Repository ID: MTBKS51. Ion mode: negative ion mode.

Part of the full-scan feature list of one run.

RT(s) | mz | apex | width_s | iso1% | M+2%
449 | 134.990 | 1.2e1 | 5 | - | -
449 | 102.949 | 3.7e1 | 21 | - | -
449 | 187.854 | 1.1e1 | 7 | - | -
449 | 112.986 | 6.1e0 | 12 | - | -
450 | 206.971 | 1.9e1 | 9 | - | -
450 | 118.990 | 6.9e0 | 5 | - | -
452 | 115.919 | 3.4e1 | 6 | - | -
452 | 458.153 | 3.1e1 | 6 | - | -
454 | 173.874 | 1.9e1 | 3 | - | -
455 | 270.869 | 5.1e0 | 6 | - | -
455 | 174.876 | 1.1e1 | 5 | - | -
456 | 145.929 | 1.2e1 | 4 | - | -
456 | 129.874 | 4.1e0 | 5 | - | -
456 | 103.918 | 1.6e1 | 10 | - | -
457 | 206.976 | 2.3e1 | 4 | - | -
457 | 134.895 | 9.1e0 | 8 | - | -
457 | 135.896 | 1.0e1 | 6 | - | -
458 | 172.871 | 1.4e1 | 6 | - | -
458 | 125.930 | 9.3e0 | 7 | - | -
458 | 301.878 | 3.0e0 | 5 | - | -
458 | 202.933 | 3.0e0 | 5 | - | -
458 | 123.907 | 6.1e0 | 3 | - | -
458 | 187.858 | 6.1e0 | 5 | - | -
458 | 104.927 | 4.1e0 | 8 | - | -
459 | 146.938 | 1.6e1 | 8 | - | -
459 | 118.997 | 6.1e0 | 6 | - | -
459 | 217.862 | 1.3e1 | 6 | - | -
460 | 118.938 | 7.1e0 | 4 | - | -
460 | 188.862 | 5.1e0 | 3 | - | -
461 | 705.341 | 7.1e0 | 4 | - | -
461 | 147.891 | 4.6e0 | 5 | - | -
461 | 144.917 | 1.1e1 | 6 | - | -
461 | 112.986 | 9.1e0 | 3 | - | -
462 | 218.868 | 1.1e1 | 5 | - | -
463 | 137.011 | 3.9e1 | 5 | - | -
463 | 130.888 | 4.1e0 | 5 | - | -
464 | 134.898 | 1.3e1 | 3 | - | -
464 | 162.889 | 4.1e0 | 8 | - | -
464 | 102.949 | 3.3e1 | 3 | - | -
464 | 137.013 | 3.2e1 | 5 | - | -
464 | 117.926 | 2.1e1 | 6 | - | -
465 | 183.018 | 1.5e1 | 6 | - | -
465 | 136.897 | 9.1e0 | 3 | - | -
465 | 174.875 | 1.2e1 | 12 | - | -
465 | 135.901 | 1.0e1 | 8 | - | -
466 | 103.920 | 1.4e1 | 6 | - | -
466 | 122.896 | 5.1e0 | 3 | - | -
467 | 102.951 | 2.7e1 | 5 | - | -
467 | 206.974 | 1.8e1 | 8 | - | -
467 | 114.938 | 1.2e1 | 3 | - | -
468 | 175.877 | 3.0e0 | 5 | - | -
468 | 117.930 | 2.6e1 | 10 | - | -
469 | 218.871 | 1.1e1 | 9 | - | -
469 | 103.925 | 1.1e1 | 4 | - | -
469 | 469.787 | 6.3e0 | 4 | - | -
469 | 100.933 | 2.9e1 | 10 | - | -
470 | 130.891 | 5.1e0 | 4 | - | -
471 | 143.989 | 4.1e0 | 5 | - | -
472 | 118.988 | 7.1e0 | 8 | - | -
473 | 262.866 | 1.1e1 | 5 | - | -
473 | 190.927 | 7.5e0 | 4 | - | -
473 | 137.013 | 3.3e1 | 6 | - | -
473 | 955.402 | 4.1e0 | 5 | - | -
474 | 174.881 | 1.3e1 | 8 | - | -
474 | 153.875 | 8.1e0 | 4 | - | -
474 | 134.987 | 7.1e0 | 5 | - | -
474 | 233.910 | 3.0e0 | 4 | - | -
475 | 125.875 | 2.0e1 | 5 | - | -
475 | 162.987 | 1.4e1 | 8 | - | -
475 | 118.996 | 8.1e0 | 3 | - | -
475 | 117.928 | 2.3e1 | 3 | - | -
476 | 146.938 | 1.9e1 | 7 | - | -
476 | 112.987 | 7.1e0 | 5 | - | -
476 | 126.885 | 3.0e0 | 4 | - | -
477 | 145.929 | 1.8e1 | 3 | - | -
477 | 103.921 | 1.7e1 | 9 | - | -
477 | 144.924 | 1.6e1 | 4 | - | -
477 | 173.874 | 1.5e1 | 3 | - | -
478 | 137.008 | 2.9e1 | 12 | - | -
478 | 352.857 | 1.0e1 | 9 | - | -
478 | 118.933 | 9.1e0 | 4 | - | -
479 | 146.942 | 1.6e1 | 4 | - | -
479 | 535.117 | 7.1e0 | 2 | - | -
480 | 691.352 | 1.4e1 | 4 | - | -
480 | 125.930 | 1.3e1 | 2 | - | -
480 | 162.984 | 1.3e1 | 4 | - | -
480 | 123.909 | 7.1e0 | 4 | - | -
480 | 118.991 | 6.9e0 | 5 | - | -
481 | 552.060 | 8.1e0 | 4 | - | -
481 | 517.114 | 1.4e1 | 7 | - | -
481 | 499.249 | 6.1e0 | 4 | - | -
482 | 505.142 | 5.1e0 | 3 | - | -
483 | 134.990 | 1.1e1 | 6 | - | -
483 | 215.870 | 1.0e1 | 5 | - | -
483 | 469.787 | 1.0e1 | 2 | - | -
483 | 190.928 | 9.1e0 | 4 | - | -
483 | 552.084 | 9.1e0 | 6 | - | -
483 | 122.898 | 7.1e0 | 3 | - | -
484 | 102.950 | 4.1e1 | 8 | - | -
484 | 118.934 | 6.1e0 | 4 | - | -
484 | 262.851 | 6.1e0 | 4 | - | -
485 | 101.937 | 1.1e1 | 4 | - | -
486 | 518.109 | 7.1e0 | 6 | - | -
486 | 112.987 | 6.7e0 | 7 | - | -
486 | 117.930 | 2.0e1 | 13 | - | -
486 | 118.998 | 8.1e0 | 4 | - | -
487 | 183.017 | 1.3e1 | 10 | - | -
487 | 135.901 | 6.1e0 | 4 | - | -
487 | 215.866 | 4.1e0 | 3 | - | -
489 | 178.978 | 8.1e0 | 5 | - | -
489 | 122.892 | 4.1e0 | 5 | - | -
490 | 173.874 | 1.9e1 | 6 | - | -
490 | 472.114 | 5.1e0 | 7 | - | -
490 | 562.095 | 3.4e1 | 4 | - | -
490 | 127.870 | 1.6e1 | 6 | - | -
490 | 128.934 | 7.1e0 | 4 | - | -
490 | 634.012 | 6.3e0 | 5 | - | -
491 | 534.118 | 1.2e1 | 4 | - | -
491 | 118.991 | 8.1e0 | 6 | - | -
491 | 153.879 | 5.8e0 | 5 | - | -
491 | 379.783 | 4.1e0 | 5 | - | -
492 | 102.952 | 3.1e1 | 4 | - | -
492 | 172.872 | 1.7e1 | 4 | - | -
492 | 125.877 | 2.2e1 | 9 | - | -
493 | 145.928 | 1.6e1 | 7 | - | -
493 | 128.924 | 6.6e0 | 4 | - | -
493 | 217.866 | 8.1e0 | 3 | - | -
494 | 123.906 | 5.9e0 | 5 | - | -
494 | 127.926 | 4.1e0 | 4 | - | -
495 | 136.896 | 9.1e0 | 5 | - | -
496 | 137.009 | 3.7e1 | 21 | - | -
496 | 178.983 | 7.4e0 | 6 | - | -
496 | 160.847 | 7.1e0 | 6 | - | -
496 | 103.919 | 1.6e1 | 6 | - | -
496 | 125.934 | 1.4e1 | 5 | - | -
496 | 134.987 | 9.1e0 | 12 | - | -
496 | 216.855 | 5.1e0 | 5 | - | -
497 | 563.110 | 2.7e1 | 4 | - | -
497 | 118.996 | 8.1e0 | 4 | - | -
497 | 143.869 | 4.1e0 | 5 | - | -
497 | 134.992 | 1.1e1 | 3 | - | -
497 | 207.833 | 7.1e0 | 7 | - | -
497 | 186.880 | 3.0e0 | 4 | - | -
498 | 144.918 | 1.8e1 | 5 | - | -
498 | 114.935 | 1.4e1 | 6 | - | -
498 | 210.956 | 4.1e0 | 4 | - | -
498 | 142.944 | 5.1e0 | 5 | - | -
499 | 134.891 | 1.4e1 | 4 | - | -
499 | 103.923 | 1.4e1 | 9 | - | -
499 | 173.866 | 1.3e1 | 5 | - | -
499 | 218.869 | 1.2e1 | 4 | - | -
499 | 217.869 | 1.1e1 | 4 | - | -
499 | 104.933 | 4.1e0 | 3 | - | -
500 | 215.867 | 9.4e0 | 4 | - | -
500 | 119.928 | 4.1e0 | 4 | - | -
501 | 134.896 | 1.7e1 | 15 | - | -
501 | 174.872 | 1.6e1 | 4 | - | -
501 | 122.897 | 5.9e0 | 5 | - | -
502 | 115.919 | 4.5e1 | 11 | - | -
502 | 145.934 | 1.5e1 | 3 | - | -
502 | 127.871 | 1.4e1 | 7 | - | -
502 | 155.866 | 5.5e0 | 4 | - | -
502 | 173.869 | 1.4e1 | 7 | - | -
503 | 172.870 | 1.3e1 | 2 | - | -
503 | 129.868 | 4.1e0 | 3 | - | -
504 | 100.931 | 2.2e1 | 8 | - | -
504 | 174.876 | 1.8e1 | 13 | - | -
504 | 103.918 | 1.5e1 | 9 | - | -
504 | 136.896 | 9.0e0 | 3 | - | -
504 | 690.340 | 8.1e0 | 6 | - | -
504 | 151.890 | 4.1e0 | 4 | - | -
504 | 162.986 | 1.0e1 | 9 | - | -
505 | 218.876 | 1.3e1 | 4 | - | -
505 | 117.930 | 2.7e1 | 3 | - | -
506 | 102.949 | 3.1e1 | 19 | - | -
506 | 146.941 | 1.9e1 | 6 | - | -
506 | 127.873 | 1.4e1 | 2 | - | -
506 | 511.266 | 1.2e1 | 13 | - | -
506 | 190.927 | 6.1e0 | 4 | - | -
507 | 118.934 | 8.1e0 | 4 | - | -
507 | 122.893 | 7.1e0 | 6 | - | -
508 | 352.860 | 9.4e0 | 10 | - | -
508 | 689.357 | 1.4e1 | 5 | - | -
509 | 137.007 | 2.6e1 | 3 | - | -
509 | 215.872 | 8.1e0 | 5 | - | -
509 | 168.840 | 5.1e0 | 5 | - | -
510 | 114.932 | 9.4e0 | 7 | - | -
510 | 263.862 | 7.1e0 | 9 | - | -
510 | 170.838 | 6.1e0 | 3 | - | -
510 | 100.935 | 2.8e1 | 6 | - | -
510 | 117.929 | 2.6e1 | 19 | - | -
510 | 135.902 | 1.1e1 | 4 | - | -
511 | 145.931 | 2.1e1 | 5 | - | -
511 | 103.922 | 2.0e1 | 5 | - | -
511 | 125.898 | 8.1e0 | 5 | - | -
511 | 563.096 | 3.0e0 | 4 | - | -
511 | 101.940 | 1.0e1 | 6 | - | -
511 | 249.162 | 4.1e0 | 4 | - | -
512 | 141.872 | 6.2e0 | 11 | - | -
512 | 158.942 | 4.1e0 | 6 | - | -
512 | 183.016 | 1.3e1 | 6 | - | -
512 | 134.897 | 1.2e1 | 6 | - | -
512 | 118.994 | 7.1e0 | 7 | - | -
513 | 163.860 | 5.1e0 | 4 | - | -
513 | 118.010 | 4.1e0 | 4 | - | -
514 | 215.877 | 6.1e0 | 4 | - | -
515 | 189.861 | 5.1e0 | 8 | - | -
515 | 405.260 | 6.1e0 | 5 | - | -
516 | 162.894 | 4.1e0 | 3 | - | -
516 | 178.860 | 6.1e0 | 5 | - | -
517 | 118.933 | 1.0e1 | 3 | - | -
518 | 144.926 | 1.2e1 | 4 | - | -
518 | 162.987 | 1.1e1 | 6 | - | -
518 | 134.987 | 1.0e1 | 5 | - | -
518 | 262.860 | 9.7e0 | 5 | - | -
519 | 173.874 | 2.2e1 | 6 | - | -
519 | 137.010 | 3.3e1 | 48 | - | -
520 | 127.871 | 1.4e1 | 3 | - | -
520 | 100.932 | 3.4e1 | 14 | - | -
520 | 134.991 | 9.7e0 | 5 | - | -
521 | 125.930 | 1.5e1 | 10 | - | -
521 | 217.866 | 1.4e1 | 5 | - | -
521 | 146.938 | 1.4e1 | 3 | - | -
521 | 135.905 | 1.1e1 | 8 | - | -
521 | 215.875 | 9.4e0 | 5 | - | -
521 | 272.799 | 9.1e0 | 5 | - | -
522 | 187.851 | 7.1e0 | 4 | - | -
522 | 123.911 | 5.1e0 | 4 | - | -
523 | 153.875 | 6.1e0 | 5 | - | -
523 | 118.996 | 9.1e0 | 4 | - | -
524 | 125.874 | 3.4e1 | 18 | - | -
525 | 262.870 | 1.1e1 | 6 | - | -
525 | 122.896 | 6.1e0 | 4 | - | -
525 | 252.831 | 4.5e0 | 5 | - | -
525 | 103.954 | 3.0e0 | 3 | - | -
525 | 103.921 | 2.0e1 | 9 | - | -
525 | 198.863 | 6.1e0 | 3 | - | -
526 | 134.988 | 1.0e1 | 5 | - | -
526 | 183.021 | 6.1e0 | 4 | - | -
526 | 225.908 | 4.1e0 | 4 | - | -
526 | 352.865 | 8.1e0 | 4 | - | -
527 | 118.928 | 1.0e1 | 8 | - | -
527 | 172.868 | 8.5e0 | 5 | - | -
528 | 134.896 | 1.6e1 | 7 | - | -
528 | 146.934 | 1.5e1 | 4 | - | -
528 | 199.851 | 1.1e1 | 5 | - | -
528 | 112.989 | 7.1e0 | 7 | - | -
528 | 159.900 | 4.2e0 | 3 | - | -
529 | 218.871 | 1.5e1 | 6 | - | -
529 | 162.984 | 1.3e1 | 7 | - | -
529 | 113.927 | 4.1e0 | 3 | - | -
529 | 117.929 | 2.4e1 | 3 | - | -
529 | 344.880 | 8.4e0 | 5 | - | -
530 | 144.922 | 1.9e1 | 13 | - | -
530 | 160.846 | 1.2e1 | 3 | - | -
530 | 145.928 | 1.0e1 | 3 | - | -
530 | 118.995 | 8.1e0 | 7 | - | -
531 | 125.929 | 1.3e1 | 5 | - | -
531 | 153.872 | 5.1e0 | 4 | - | -
532 | 134.896 | 1.7e1 | 4 | - | -
532 | 127.874 | 2.2e1 | 17 | - | -
532 | 235.929 | 6.1e0 | 5 | - | -
533 | 102.949 | 3.3e1 | 14 | - | -
533 | 206.971 | 1.5e1 | 5 | - | -
533 | 198.871 | 6.1e0 | 3 | - | -
533 | 155.865 | 4.8e0 | 4 | - | -
533 | 117.931 | 2.6e1 | 3 | - | -
533 | 125.932 | 1.1e1 | 3 | - | -
533 | 527.275 | 6.1e0 | 4 | - | -
533 | 123.908 | 4.1e0 | 4 | - | -
534 | 174.880 | 1.7e1 | 4 | - | -
534 | 178.975 | 8.1e0 | 4 | - | -
535 | 162.986 | 1.2e1 | 5 | - | -
535 | 215.875 | 9.1e0 | 6 | - | -
535 | 187.848 | 7.1e0 | 3 | - | -
536 | 339.202 | 6.4e0 | 6 | - | -
536 | 134.983 | 1.1e1 | 5 | - | -
536 | 136.886 | 7.1e0 | 4 | - | -
537 | 657.010 | 6.5e0 | 6 | - | -
537 | 136.907 | 5.5e0 | 4 | - | -
538 | 556.020 | 2.8e1 | 4 | - | -
538 | 520.059 | 2.1e1 | 5 | - | -
538 | 619.092 | 5.2e0 | 4 | - | -
538 | 206.842 | 5.1e0 | 4 | - | -
538 | 511.100 | 3.3e1 | 3 | - | -
538 | 510.032 | 1.6e1 | 5 | - | -
538 | 162.845 | 6.0e0 | 5 | - | -
539 | 647.011 | 3.2e1 | 4 | - | -
539 | 647.334 | 3.1e1 | 8 | - | -
540 | 146.940 | 1.9e1 | 6 | - | -
540 | 262.860 | 1.3e1 | 4 | - | -
540 | 648.329 | 1.0e1 | 5 | - | -
540 | 127.870 | 1.4e1 | 8 | - | -
541 | 125.879 | 2.6e1 | 4 | - | -
541 | 647.017 | 2.4e1 | 4 | - | -
541 | 114.936 | 1.6e1 | 18 | - | -
541 | 190.926 | 7.2e0 | 4 | - | -
541 | 136.892 | 1.3e1 | 6 | - | -
541 | 178.978 | 8.1e0 | 4 | - | -
541 | 272.793 | 7.1e0 | 5 | - | -
541 | 521.061 | 7.1e0 | 5 | - | -
542 | 218.871 | 1.1e1 | 3 | - | -
542 | 134.986 | 1.3e1 | 4 | - | -
542 | 162.980 | 9.8e0 | 6 | - | -
543 | 102.952 | 3.0e1 | 3 | - | -
543 | 134.895 | 1.7e1 | 8 | - | -
543 | 152.906 | 4.1e0 | 4 | - | -
543 | 174.878 | 1.4e1 | 6 | - | -
544 | 135.903 | 1.1e1 | 6 | - | -
544 | 368.976 | 1.0e1 | 7 | - | -
545 | 173.873 | 1.4e1 | 6 | - | -
545 | 123.903 | 6.1e0 | 7 | - | -
545 | 221.154 | 3.1e1 | 9 | - | -
545 | 101.940 | 1.3e1 | 4 | - | -
545 | 114.940 | 1.1e1 | 3 | - | -
545 | 160.845 | 1.0e1 | 11 | - | -
545 | 134.868 | 5.1e0 | 6 | - | -
546 | 127.875 | 1.3e1 | 10 | - | -
546 | 207.838 | 5.1e0 | 5 | - | -
546 | 647.012 | 2.0e1 | 6 | 25 | -
546 | 190.915 | 9.1e0 | 5 | - | -
546 | 161.858 | 6.1e0 | 3 | - | -
546 | 143.867 | 4.1e0 | 3 | - | -
547 | 293.178 | 3.7e1 | 5 | - | -
548 | 218.870 | 1.2e1 | 3 | - | -
548 | 125.877 | 2.4e1 | 7 | - | -
548 | 225.894 | 5.1e0 | 3 | - | -
548 | 119.913 | 5.1e0 | 7 | - | -
549 | 145.929 | 1.5e1 | 5 | - | -
549 | 532.109 | 8.1e0 | 6 | - | -
549 | 222.160 | 6.8e0 | 5 | - | -
550 | 141.875 | 6.1e0 | 2 | - | -
550 | 531.095 | 3.5e1 | 3 | - | -
551 | 520.059 | 1.4e1 | 8 | - | -
552 | 647.334 | 1.2e1 | 9 | - | -
552 | 200.860 | 8.1e0 | 6 | - | -
552 | 136.896 | 8.0e0 | 4 | - | -
553 | 102.951 | 2.8e1 | 8 | - | -
553 | 135.907 | 1.2e1 | 4 | - | -
553 | 123.906 | 8.1e0 | 15 | - | -
553 | 118.992 | 8.1e0 | 8 | - | -
553 | 173.871 | 2.0e1 | 7 | - | -
553 | 127.870 | 1.6e1 | 11 | - | -
553 | 187.848 | 1.1e1 | 5 | - | -
553 | 262.856 | 1.1e1 | 3 | - | -
553 | 287.788 | 8.1e0 | 4 | - | -
553 | 272.798 | 8.1e0 | 4 | - | -
554 | 379.792 | 4.1e0 | 4 | - | -
554 | 125.877 | 2.1e1 | 7 | - | -
555 | 144.921 | 1.8e1 | 9 | - | -
555 | 207.832 | 6.1e0 | 12 | - | -
555 | 144.926 | 1.9e1 | 17 | - | -
555 | 556.009 | 1.1e1 | 4 | - | -
555 | 438.086 | 6.5e0 | 5 | - | -
556 | 207.836 | 7.1e0 | 6 | - | -
556 | 122.890 | 6.2e0 | 4 | - | -
556 | 170.829 | 6.0e0 | 4 | - | -
556 | 112.985 | 5.1e0 | 6 | - | -
557 | 206.972 | 1.8e1 | 7 | - | -
557 | 378.773 | 4.1e0 | 4 | - | -
558 | 162.984 | 1.1e1 | 4 | - | -
558 | 173.870 | 2.0e1 | 3 | - | -
558 | 125.931 | 1.6e1 | 10 | - | -
558 | 101.942 | 9.1e0 | 5 | - | -
558 | 141.869 | 6.0e0 | 3 | - | -
559 | 145.932 | 2.1e1 | 6 | - | -
559 | 169.871 | 5.1e0 | 4 | - | -
560 | 199.851 | 1.0e1 | 4 | - | -
560 | 153.873 | 6.1e0 | 5 | - | -
560 | 104.922 | 3.0e0 | 4 | - | -
561 | 146.942 | 1.8e1 | 9 | - | -
561 | 174.873 | 1.7e1 | 5 | - | -
561 | 162.841 | 8.3e0 | 6 | - | -
561 | 159.872 | 7.5e0 | 7 | - | -
562 | 103.921 | 2.0e1 | 14 | - | -
562 | 206.976 | 1.1e1 | 7 | - | -
562 | 221.152 | 1.4e1 | 7 | - | -
562 | 200.859 | 7.5e0 | 4 | - | -
563 | 520.066 | 5.1e0 | 5 | - | -
563 | 168.992 | 8.1e0 | 6 | - | -
563 | 174.831 | 3.0e0 | 4 | - | -
564 | 187.852 | 1.2e1 | 14 | - | -
564 | 173.928 | 4.1e0 | 7 | - | -
564 | 173.870 | 1.8e1 | 15 | - | -
564 | 122.896 | 4.1e0 | 4 | - | -
565 | 127.874 | 2.0e1 | 4 | - | -
565 | 647.325 | 1.5e1 | 3 | - | -
565 | 134.894 | 2.2e1 | 3 | - | -
565 | 114.936 | 8.1e0 | 5 | - | -
565 | 197.858 | 3.0e0 | 7 | - | -
566 | 368.983 | 4.0e1 | 9 | - | -
566 | 103.919 | 1.3e1 | 5 | - | -
566 | 143.984 | 4.1e0 | 4 | - | -
566 | 236.108 | 2.6e1 | 6 | - | -
566 | 162.982 | 2.2e1 | 3 | - | -
566 | 405.274 | 1.2e1 | 4 | - | -
566 | 128.925 | 6.1e0 | 4 | - | -
567 | 137.010 | 2.8e1 | 12 | - | -
567 | 129.873 | 6.7e0 | 3 | - | -
568 | 100.930 | 3.0e1 | 4 | - | -
